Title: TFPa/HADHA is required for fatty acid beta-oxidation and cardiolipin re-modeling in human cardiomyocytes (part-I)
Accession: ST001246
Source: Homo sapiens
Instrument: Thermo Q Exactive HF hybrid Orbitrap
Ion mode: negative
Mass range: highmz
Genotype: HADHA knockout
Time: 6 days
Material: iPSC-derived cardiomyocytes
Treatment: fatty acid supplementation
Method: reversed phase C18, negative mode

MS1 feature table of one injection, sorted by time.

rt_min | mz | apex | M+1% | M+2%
4.48 | 1580.0993 | 4.8e4 | - | -
4.48 | 1645.0360 | 4.3e4 | - | -
4.48 | 1448.0172 | 4.0e4 | 56 | -
4.48 | 1717.1364 | 3.2e4 | - | -
4.48 | 1630.1200 | 3.2e4 | 110 | -
4.48 | 1311.7789 | 3.0e4 | 63 | -
4.48 | 1578.1035 | 3.0e4 | - | -
4.48 | 1683.0830 | 2.7e4 | - | -
4.48 | 1602.0628 | 1.9e4 | - | -
4.48 | 1492.0372 | 1.8e4 | 125 | -
4.48 | 1581.0216 | 9.5e4 | - | -
4.48 | 1516.0575 | 8.3e4 | 69 | -
4.48 | 1466.0868 | 4.2e4 | 93 | 53
4.48 | 1495.8195 | 4.1e4 | - | -
4.48 | 1496.2680 | 3.9e4 | - | -
4.48 | 1257.7839 | 3.9e4 | 74 | -
4.48 | 1225.7803 | 3.8e4 | - | -
4.48 | 1621.1211 | 3.8e4 | - | -
4.48 | 1690.1334 | 3.2e4 | - | -
4.48 | 1495.0388 | 2.3e4 | - | -
4.49 | 1395.0612 | 2.4e4 | 52 | -
4.49 | 1520.0351 | 2.7e4 | 63 | -
4.49 | 1272.8617 | 2.0e4 | 64 | -
4.50 | 1362.9240 | 2.6e4 | - | -
4.51 | 1632.0536 | 9.8e4 | 89 | -
4.51 | 1226.7841 | 2.6e4 | - | -
4.51 | 1664.1011 | 8.7e4 | - | -
4.51 | 1745.0794 | 8.0e4 | 141 | -
4.51 | 1518.0277 | 5.5e4 | 93 | -
4.51 | 1360.9205 | 5.5e4 | 96 | -
4.51 | 1629.0274 | 4.9e4 | - | -
4.51 | 1771.2050 | 4.9e4 | - | -
4.51 | 1596.1016 | 3.2e4 | - | -
4.51 | 1394.0581 | 2.9e4 | - | -
4.51 | 1834.1966 | 2.8e4 | - | -
4.51 | 1539.0521 | 2.6e4 | - | -
4.51 | 1631.0366 | 2.6e4 | - | -
4.51 | 1531.0052 | 2.6e4 | - | -
4.51 | 1715.0366 | 2.5e4 | 67 | -
4.51 | 1514.0397 | 1.9e4 | 77 | -
4.51 | 1735.0251 | 1.8e4 | 81 | 105
4.51 | 1712.0368 | 2.3e4 | 110 | 108
4.51 | 1910.2199 | 2.1e4 | 52 | -
4.52 | 1654.0661 | 1.8e4 | 88 | -
4.52 | 1672.0672 | 1.3e5 | - | -
4.52 | 1860.2131 | 7.0e4 | 103 | 71
4.52 | 1718.0515 | 7.0e4 | - | -
4.52 | 1620.0443 | 5.7e4 | 130 | -
4.52 | 1678.1102 | 4.5e4 | - | -
4.52 | 1772.1997 | 3.3e4 | - | -
4.52 | 1835.2001 | 2.6e4 | 63 | 30
4.52 | 1717.0468 | 2.4e4 | - | -
4.52 | 1769.0695 | 1.8e4 | - | -
4.52 | 1735.1466 | 1.8e4 | 110 | -
4.52 | 1522.0570 | 9.1e4 | 87 | -
4.52 | 1692.0382 | 4.0e4 | 110 | 92
4.52 | 1882.1971 | 2.6e4 | 100 | 67
4.52 | 1740.0471 | 2.3e4 | - | -
4.53 | 1557.0257 | 5.2e4 | - | -
4.53 | 1709.1256 | 4.7e4 | 77 | -
4.53 | 1767.0641 | 2.3e4 | - | -
4.53 | 1668.0305 | 5.2e4 | 147 | -
4.53 | 1810.1991 | 4.7e4 | 86 | 57
4.53 | 1683.0962 | 3.6e4 | - | -
4.53 | 1690.0190 | 2.9e4 | 65 | -
4.53 | 1653.0946 | 2.1e4 | - | -
4.53 | 1539.1058 | 1.7e4 | - | -
4.54 | 1711.1235 | 2.9e4 | - | -
4.54 | 1640.0931 | 1.4e5 | - | -
4.54 | 1530.0814 | 6.9e4 | 59 | -
4.54 | 1564.0609 | 6.3e4 | 85 | -
4.54 | 1684.0967 | 2.6e4 | - | -
4.54 | 1459.0009 | 1.9e4 | 79 | -
4.54 | 1864.2407 | 1.7e4 | 95 | 69
4.55 | 1596.0287 | 1.3e5 | 104 | -
4.55 | 1632.1263 | 3.1e4 | 108 | -
4.55 | 1681.0976 | 2.5e4 | 112 | -
4.55 | 1607.1118 | 1.7e4 | - | -
4.56 | 1653.1252 | 3.3e4 | 95 | 86
4.56 | 1604.0965 | 1.9e4 | 67 | -
4.56 | 1691.1374 | 5.1e4 | 69 | -
4.56 | 1578.0834 | 3.3e4 | - | -
4.56 | 1532.1080 | 1.8e4 | 48 | -
4.56 | 1595.1093 | 9.3e4 | - | -
4.56 | 1666.0650 | 3.1e4 | - | -
4.56 | 1705.1497 | 3.0e4 | 99 | -
4.56 | 1581.1094 | 2.9e4 | 113 | -
4.56 | 1646.1504 | 2.7e4 | 86 | -
4.56 | 1494.0525 | 1.7e4 | 93 | -
4.57 | 1690.1371 | 4.9e4 | - | -
4.57 | 1550.0485 | 1.2e5 | 79 | 42
4.57 | 1518.0534 | 9.3e4 | 98 | 38
4.57 | 1601.0760 | 9.3e4 | 43 | -
4.57 | 1579.0978 | 5.3e4 | 85 | -
4.57 | 1524.0249 | 5.1e4 | 82 | 62
4.57 | 1628.0675 | 3.7e4 | - | -
4.57 | 1704.1495 | 3.0e4 | - | -
4.57 | 1707.1292 | 2.8e4 | 67 | -
4.57 | 1629.0457 | 2.5e4 | 91 | -
4.57 | 1693.1287 | 2.1e4 | - | -
4.58 | 1605.0357 | 1.7e4 | - | -
4.58 | 1287.7800 | 4.2e4 | 69 | 29
4.58 | 1607.0343 | 2.4e4 | - | -
4.59 | 1227.7582 | 8.9e4 | 67 | -
4.59 | 1277.8118 | 3.8e4 | 76 | 33
4.59 | 1633.0633 | 2.1e4 | - | -
4.59 | 1603.0874 | 2.2e4 | - | -
4.59 | 1538.0924 | 6.1e4 | - | -
4.59 | 1558.1102 | 5.6e4 | - | -
4.59 | 1467.0759 | 6.6e4 | - | -
4.59 | 1612.1356 | 5.2e4 | - | -
4.60 | 1670.1343 | 2.7e4 | 57 | -
4.60 | 1597.1313 | 2.3e4 | - | -
4.60 | 1439.0610 | 8.6e4 | - | -
4.60 | 1497.1244 | 5.4e4 | 104 | -
4.60 | 1523.1145 | 5.3e4 | 93 | 78
4.60 | 1559.1038 | 5.2e4 | 80 | -
4.60 | 1564.1160 | 5.1e4 | 98 | 50
4.60 | 1486.6094 | 4.1e4 | 124 | -
4.60 | 1386.9368 | 2.7e4 | 91 | 83
4.60 | 1374.0318 | 2.7e4 | 58 | 53
4.60 | 1398.0432 | 2.6e4 | 76 | 78
4.60 | 1511.6187 | 2.3e4 | 57 | -
4.60 | 1553.1251 | 2.3e4 | 92 | -
4.60 | 1579.1426 | 2.1e4 | - | -
4.61 | 1463.0820 | 9.8e4 | - | -
4.61 | 1486.1244 | 5.4e4 | 95 | 55
4.61 | 1600.1358 | 5.2e4 | 74 | 41
4.61 | 1500.1180 | 4.2e4 | 71 | 62
4.61 | 1615.1409 | 4.1e4 | - | -
4.61 | 1863.4012 | 3.6e4 | 111 | 89
4.61 | 1498.6118 | 3.0e4 | - | -
4.61 | 1827.4054 | 2.7e4 | - | -
4.61 | 1415.0601 | 2.6e4 | 107 | 52
4.61 | 1623.1936 | 2.3e4 | - | -
4.61 | 1853.3980 | 2.3e4 | - | -
4.61 | 1629.1614 | 2.2e4 | 69 | -
4.61 | 1874.9063 | 2.0e4 | - | -
4.61 | 1860.8992 | 2.0e4 | 117 | -
4.61 | 1575.1351 | 1.7e4 | - | -
4.61 | 1899.3873 | 1.7e4 | 90 | 89
4.61 | 1471.6186 | 1.1e5 | 159 | -
4.61 | 1494.1051 | 6.3e4 | 58 | 34
4.61 | 1511.1422 | 4.6e4 | - | -
4.61 | 1883.9128 | 2.7e4 | 80 | 67
4.61 | 1474.6104 | 2.6e4 | - | -
4.61 | 1884.4149 | 2.5e4 | 68 | -
4.61 | 1846.9006 | 2.5e4 | 94 | -
4.61 | 1833.8989 | 2.3e4 | - | -
4.61 | 1847.3997 | 2.3e4 | - | -
4.61 | 1470.6095 | 2.3e4 | 160 | -
4.61 | 1860.4016 | 2.0e4 | 102 | -
4.61 | 1892.9061 | 1.8e4 | 79 | -
4.61 | 1823.4033 | 1.3e5 | 94 | -
4.61 | 1850.9136 | 8.9e4 | 60 | -
4.61 | 1319.0381 | 8.8e4 | 86 | 39
4.61 | 1458.6149 | 6.0e4 | 173 | -
4.61 | 1404.1283 | 5.7e4 | 100 | 45
4.61 | 1838.3977 | 5.0e4 | 102 | 92
4.61 | 1877.9055 | 3.1e4 | - | -
4.61 | 1877.4058 | 3.0e4 | - | -
4.61 | 1821.4079 | 2.5e4 | 156 | -
4.61 | 1853.8974 | 2.4e4 | - | -
4.61 | 1813.9046 | 1.9e4 | 84 | -
4.62 | 1548.1640 | 1.3e5 | 48 | 16
4.62 | 1426.1108 | 6.7e4 | - | -
4.62 | 1449.1019 | 6.4e4 | - | -
4.62 | 1825.8945 | 6.0e4 | 51 | -
4.62 | 1837.8977 | 5.3e4 | 92 | 99
4.62 | 1845.4082 | 4.6e4 | - | -
4.62 | 1832.4030 | 4.1e4 | 67 | 55
4.62 | 1333.0537 | 4.0e4 | - | -
4.62 | 1433.6051 | 3.7e4 | 151 | -
4.62 | 1819.9081 | 3.6e4 | - | -
4.62 | 1828.4036 | 3.6e4 | - | -
4.62 | 1874.4095 | 3.1e4 | - | -
4.62 | 1452.6202 | 3.1e4 | - | -
4.62 | 1485.6064 | 2.9e4 | - | -
4.62 | 1867.4019 | 2.8e4 | - | -
4.62 | 1465.6377 | 2.8e4 | - | -
4.62 | 1624.1968 | 2.8e4 | 53 | -
4.62 | 1797.4012 | 2.8e4 | 344 | -
4.62 | 1574.1243 | 2.4e4 | - | -
4.62 | 1870.4027 | 2.4e4 | 114 | -
4.62 | 1784.8871 | 2.4e4 | - | -
4.62 | 1887.9054 | 2.1e4 | 78 | -
4.62 | 1580.1388 | 2.1e4 | - | -
4.62 | 1855.4053 | 2.1e4 | 124 | -
4.62 | 1888.4090 | 1.9e4 | - | -
4.62 | 1818.4207 | 6.3e4 | 48 | 47
4.62 | 1857.4222 | 3.8e4 | - | -
4.62 | 1508.1827 | 3.5e4 | - | -
4.62 | 1813.4037 | 2.8e4 | - | -
4.62 | 1806.4015 | 2.3e4 | 60 | -
4.62 | 1713.3677 | 1.8e4 | 64 | -
4.62 | 1776.8906 | 1.8e4 | 242 | -
4.63 | 1829.4070 | 5.1e4 | 96 | 67
4.63 | 1822.4033 | 4.5e4 | 186 | -
4.63 | 1846.3996 | 2.8e4 | - | -
4.63 | 1856.4158 | 2.5e4 | 164 | -
4.63 | 1796.9033 | 2.4e4 | - | -
4.63 | 1808.4238 | 1.3e5 | 207 | -
4.63 | 1823.9046 | 1.2e5 | 95 | -
4.63 | 1850.4158 | 1.1e5 | 76 | 42
4.63 | 1815.4286 | 9.7e4 | 196 | -
4.63 | 1825.3972 | 9.5e4 | 43 | -
4.63 | 1426.6109 | 7.5e4 | 31 | -
4.63 | 1434.6079 | 5.6e4 | 36 | -
4.63 | 1801.4117 | 5.3e4 | 155 | -
4.63 | 1535.1512 | 5.3e4 | 37 | -
4.63 | 1858.4171 | 5.2e4 | 53 | -
4.63 | 1834.9098 | 5.1e4 | 168 | -
4.63 | 1599.1338 | 4.9e4 | - | -
4.63 | 1857.9230 | 4.8e4 | 62 | 49
4.63 | 1785.3994 | 4.6e4 | 143 | -
4.63 | 1464.6488 | 4.0e4 | - | -
4.63 | 1463.9308 | 4.0e4 | - | -
4.63 | 1827.9038 | 3.8e4 | 114 | -
4.63 | 1435.1138 | 3.8e4 | - | -
4.63 | 1841.9064 | 3.5e4 | 259 | -
4.63 | 1869.9073 | 3.5e4 | 82 | -
4.63 | 1848.4086 | 3.5e4 | 146 | -
4.63 | 1866.8998 | 3.2e4 | - | -
4.63 | 1845.9046 | 3.2e4 | - | -
4.63 | 1499.6169 | 2.8e4 | - | -
4.63 | 1390.1101 | 2.8e4 | 83 | 41
4.63 | 1868.4013 | 2.7e4 | 86 | -
4.63 | 1890.4093 | 2.5e4 | - | -
4.63 | 1497.1483 | 2.3e4 | - | -
4.63 | 1453.6191 | 2.3e4 | 63 | -
4.63 | 1482.1493 | 2.2e4 | - | -
4.63 | 1531.0908 | 2.2e4 | - | -
4.63 | 1912.9084 | 1.9e4 | 104 | -
4.63 | 1466.6288 | 1.8e4 | - | -
4.63 | 1878.4138 | 4.3e4 | 185 | -
4.63 | 1818.9133 | 4.1e4 | - | -
4.63 | 1457.1411 | 2.8e4 | 134 | -
4.63 | 1862.4010 | 2.6e4 | - | -
4.63 | 1552.1070 | 2.0e4 | - | -
4.63 | 1919.9228 | 1.9e4 | 90 | -
4.63 | 1882.9078 | 1.8e4 | - | -
4.64 | 1427.1156 | 4.4e4 | - | -
4.64 | 1334.0571 | 3.7e4 | - | -
4.64 | 1425.6077 | 3.6e4 | - | -
4.64 | 1876.9027 | 3.0e4 | - | -
4.64 | 1465.3704 | 2.5e4 | - | -
4.64 | 1509.1865 | 3.5e4 | 46 | -
4.64 | 1397.0489 | 2.0e4 | - | -
4.64 | 1536.1408 | 2.0e4 | - | -
4.64 | 1780.4170 | 1.9e4 | - | -
4.64 | 1883.4093 | 1.9e4 | - | -
4.65 | 1483.1625 | 2.3e4 | 67 | -
4.65 | 1868.9016 | 2.2e4 | - | -
4.65 | 1587.1212 | 2.5e4 | - | -
4.65 | 1507.1343 | 3.8e4 | - | -
4.65 | 1643.1103 | 9.1e4 | 91 | -
4.65 | 1450.6199 | 3.0e4 | 91 | -
4.65 | 1269.8057 | 2.9e4 | - | -
4.65 | 1573.1115 | 2.8e4 | - | -
4.65 | 1551.0900 | 2.4e4 | - | -
4.65 | 1866.3994 | 2.4e4 | - | -
4.65 | 1482.1630 | 2.0e4 | - | -
4.66 | 1672.1372 | 9.9e4 | 97 | 56
4.66 | 1854.9012 | 1.9e4 | - | -
4.66 | 1616.1438 | 2.4e4 | - | -
4.66 | 1497.1012 | 1.1e5 | 96 | 64
4.66 | 1459.6170 | 1.1e5 | 157 | -
4.66 | 1811.9015 | 8.5e4 | 58 | -
4.66 | 1295.8207 | 7.6e4 | 65 | 30
4.66 | 1812.4008 | 6.4e4 | - | -
4.66 | 1474.1112 | 6.0e4 | 49 | -
4.66 | 1776.1364 | 4.9e4 | 92 | -
4.66 | 1662.1065 | 4.6e4 | 92 | 75
4.66 | 1585.1150 | 4.6e4 | 86 | -
4.66 | 1486.6096 | 4.0e4 | 51 | -
4.66 | 1495.0634 | 3.9e4 | - | -
4.66 | 1548.0670 | 3.7e4 | - | -
4.66 | 1852.8982 | 3.2e4 | - | -
4.66 | 1670.1370 | 2.7e4 | 69 | -
4.66 | 1658.1188 | 2.6e4 | 114 | 74
4.66 | 1496.0856 | 2.3e4 | - | -
4.66 | 1239.7584 | 2.3e4 | 72 | -
4.66 | 1488.1295 | 2.1e4 | - | -
4.66 | 1501.1175 | 1.9e4 | - | -
4.67 | 1511.0754 | 5.0e4 | 89 | -
4.67 | 1550.0828 | 4.0e4 | - | -
4.67 | 1566.1203 | 3.0e4 | - | -
4.67 | 1270.8083 | 2.1e4 | - | -
4.67 | 1684.1125 | 2.0e4 | - | -
4.67 | 1854.3995 | 1.8e4 | - | -
4.67 | 1567.1489 | 3.5e4 | - | -
4.67 | 1275.7986 | 2.4e4 | 69 | 57
4.67 | 1537.5930 | 1.7e4 | 60 | -
4.68 | 1561.0906 | 8.3e4 | 100 | -
4.68 | 1587.0881 | 7.1e4 | 138 | -
4.68 | 1669.1358 | 3.5e4 | - | -
4.68 | 1535.0739 | 2.7e4 | 101 | -
4.68 | 1362.0813 | 2.7e4 | 94 | 41
4.68 | 1778.1440 | 2.6e4 | - | -
4.68 | 1683.1120 | 2.1e4 | - | -
4.68 | 1748.1030 | 2.0e4 | 73 | 45
4.68 | 1723.0978 | 7.4e4 | 94 | 105
4.68 | 1675.0941 | 6.0e4 | 89 | 64
4.68 | 1559.0784 | 4.3e4 | - | -
4.68 | 1585.0878 | 4.1e4 | 84 | -
4.68 | 1554.0517 | 2.9e4 | - | -
4.68 | 1271.7865 | 2.8e4 | - | -
4.68 | 1631.0730 | 2.6e4 | - | -
4.68 | 1605.0841 | 2.0e4 | - | -
4.68 | 1583.0880 | 1.8e4 | - | -
4.68 | 1693.1370 | 1.8e4 | 77 | -
4.68 | 1576.0751 | 9.2e4 | - | -
4.68 | 1695.0595 | 1.9e4 | 89 | -
4.69 | 1600.0796 | 1.4e5 | 98 | 57
4.69 | 1608.0832 | 5.6e4 | 106 | 89
4.69 | 1574.0468 | 5.5e4 | 86 | -
4.69 | 1584.0861 | 4.3e4 | - | -
4.69 | 1598.0608 | 3.7e4 | 100 | -
4.69 | 1646.0551 | 2.6e4 | 122 | -
4.69 | 1632.0851 | 2.5e4 | 120 | -
4.69 | 1272.7871 | 2.2e4 | 38 | 13
4.69 | 1745.0769 | 1.9e4 | 112 | -
4.69 | 1728.1297 | 1.8e4 | 52 | 26
4.69 | 1485.0147 | 1.7e4 | 64 | 79
4.69 | 1577.0895 | 8.5e4 | 63 | 39
4.69 | 1670.0449 | 6.1e4 | 106 | -
4.69 | 1685.1236 | 3.6e4 | 82 | 41
4.69 | 1606.0766 | 2.4e4 | 81 | -
4.69 | 1624.0712 | 8.7e4 | 85 | -
4.69 | 1592.0838 | 8.1e4 | - | -
4.69 | 1616.0862 | 7.3e4 | 93 | -
4.69 | 1640.0938 | 5.7e4 | 96 | -
4.69 | 1694.0427 | 2.7e4 | 83 | -
4.69 | 1686.0186 | 1.8e4 | 95 | 86
4.70 | 1453.0990 | 4.7e4 | 92 | -
4.70 | 1582.0983 | 2.9e4 | 97 | -
4.70 | 1496.0494 | 2.8e4 | - | -
4.70 | 1289.7718 | 2.5e4 | 68 | -
4.70 | 1527.0712 | 2.3e4 | - | -
4.70 | 1492.0555 | 7.8e4 | 68 | 51
4.70 | 1556.0999 | 3.9e4 | 98 | -
4.70 | 1524.0625 | 3.1e4 | 65 | -
4.70 | 1444.0395 | 4.4e4 | 81 | -
4.70 | 1500.0634 | 3.5e4 | 88 | -
4.70 | 1481.0781 | 2.9e4 | 83 | -
4.70 | 1365.0435 | 2.6e4 | 74 | -
4.70 | 1468.0359 | 2.0e4 | 78 | -
4.70 | 1498.0398 | 1.7e4 | 98 | -
4.71 | 1532.0926 | 4.8e4 | 88 | -
4.71 | 1507.0823 | 5.1e4 | - | -
4.71 | 1599.0833 | 2.0e4 | - | -
4.72 | 1529.1108 | 1.1e5 | 54 | -
4.72 | 1547.1130 | 1.1e5 | - | -
4.72 | 1446.0333 | 1.0e5 | 75 | -
4.72 | 1915.3010 | 6.4e4 | - | -
4.72 | 1427.0315 | 4.2e4 | - | -
4.72 | 1449.0315 | 3.5e4 | 64 | -
4.72 | 1503.0891 | 2.2e4 | - | -
4.72 | 1211.7799 | 1.8e4 | - | -
4.72 | 1890.3135 | 1.7e4 | - | -
4.72 | 1374.9152 | 3.5e4 | - | -
4.72 | 1918.8482 | 2.9e4 | 61 | -
4.72 | 1943.3455 | 2.1e4 | - | -
4.72 | 1374.4148 | 4.6e4 | 55 | -
4.72 | 1572.1210 | 1.3e5 | 81 | 37
4.72 | 1528.1069 | 1.2e5 | - | -
4.72 | 1913.2961 | 8.6e4 | 123 | -
4.72 | 1866.8678 | 7.1e4 | 115 | -
4.72 | 1879.8729 | 6.8e4 | 78 | -
4.72 | 1448.0331 | 6.4e4 | - | -
4.72 | 1501.6028 | 5.6e4 | - | -
4.72 | 1426.0286 | 5.5e4 | - | -
4.72 | 1514.6076 | 4.8e4 | 80 | -
4.72 | 1502.0882 | 4.5e4 | - | -
4.72 | 1527.6225 | 4.0e4 | 39 | -
4.72 | 1859.8527 | 2.5e4 | 63 | -
4.72 | 1846.3558 | 2.2e4 | 99 | -
4.72 | 1890.8103 | 2.1e4 | - | -
4.72 | 1332.4157 | 2.0e4 | - | -
4.72 | 1844.8526 | 1.9e4 | 103 | 94
4.72 | 1350.9515 | 1.8e4 | 95 | -
4.72 | 1932.3482 | 1.8e4 | - | -
4.72 | 1608.0392 | 1.7e4 | - | -
4.73 | 1506.0770 | 5.3e4 | - | -
4.73 | 1891.8595 | 3.7e4 | - | -
4.73 | 1937.3520 | 1.9e4 | 73 | -
4.73 | 1351.9309 | 1.8e4 | 76 | -
4.73 | 1877.8812 | 1.7e4 | 162 | -
4.73 | 1467.1163 | 1.3e5 | 93 | 45
4.73 | 1474.6101 | 6.4e4 | 118 | -
4.73 | 1880.3724 | 6.3e4 | 72 | 44
4.73 | 1436.0600 | 6.0e4 | 93 | 46
4.73 | 1939.3128 | 5.2e4 | 106 | 69
4.73 | 1554.1097 | 4.7e4 | 69 | -
4.73 | 1904.3551 | 3.8e4 | 156 | -
4.73 | 1916.3077 | 3.1e4 | - | -
4.73 | 1419.0267 | 2.8e4 | 51 | -
4.73 | 1338.9268 | 2.4e4 | 170 | -
4.73 | 1943.8498 | 2.4e4 | 89 | -
4.73 | 1919.3544 | 2.3e4 | 68 | 69
